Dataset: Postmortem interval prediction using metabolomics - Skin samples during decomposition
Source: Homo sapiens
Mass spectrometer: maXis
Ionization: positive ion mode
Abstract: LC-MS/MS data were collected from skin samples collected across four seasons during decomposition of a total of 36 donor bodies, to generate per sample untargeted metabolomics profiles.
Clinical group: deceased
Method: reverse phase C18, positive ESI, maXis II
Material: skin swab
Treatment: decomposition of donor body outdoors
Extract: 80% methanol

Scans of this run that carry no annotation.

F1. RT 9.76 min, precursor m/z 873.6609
strong (>30%): 871.638 873.662
medium (5-30%): 109.093 253.194 267.114 267.132 267.156 291.183 295.219 313.257 337.118 365.135 382.264 384.874 401.260 406.203 438.301 504.296 505.306 518.399 525.458 533.177 573.357 574.380 587.362 589.341 603.404 615.444 617.413 617.488 687.499 735.566 837.579 839.662 870.681 871.326

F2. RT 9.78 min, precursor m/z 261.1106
strong (>30%): 261.114
medium (5-30%): 195.019 259.116

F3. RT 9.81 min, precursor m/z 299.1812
strong (>30%): 299.178
medium (5-30%): 173.087 253.037 254.191 297.165
weak (<5%): 223.136

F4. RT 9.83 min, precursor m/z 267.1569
strong (>30%): 110.058 248.282 249.136

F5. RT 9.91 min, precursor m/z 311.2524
strong (>30%): 226.952 311.252
medium (5-30%): 107.967 255.103 309.114

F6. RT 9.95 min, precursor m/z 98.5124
strong (>30%): 97.004 98.512
medium (5-30%): 96.012

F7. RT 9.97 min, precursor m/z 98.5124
strong (>30%): 86.999 90.944 96.013 97.009

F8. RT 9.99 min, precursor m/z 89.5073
strong (>30%): 87.004
medium (5-30%): 78.001 81.928 81.942
weak (<5%): 86.941

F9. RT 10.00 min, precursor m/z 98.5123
strong (>30%): 74.939 87.003 89.007 89.939
medium (5-30%): 89.957

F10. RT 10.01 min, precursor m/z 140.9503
strong (>30%): 97.970 113.966 131.973 140.951
medium (5-30%): 82.029 89.936 90.925 90.949 95.089 96.965 99.947 106.944 106.960 107.954 108.958 110.952 113.943 115.967 120.964 124.945 125.964 128.951 130.944 130.970 131.925 132.969
weak (<5%): 126.956

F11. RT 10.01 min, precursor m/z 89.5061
strong (>30%): 87.005
medium (5-30%): 75.925 77.996 86.979
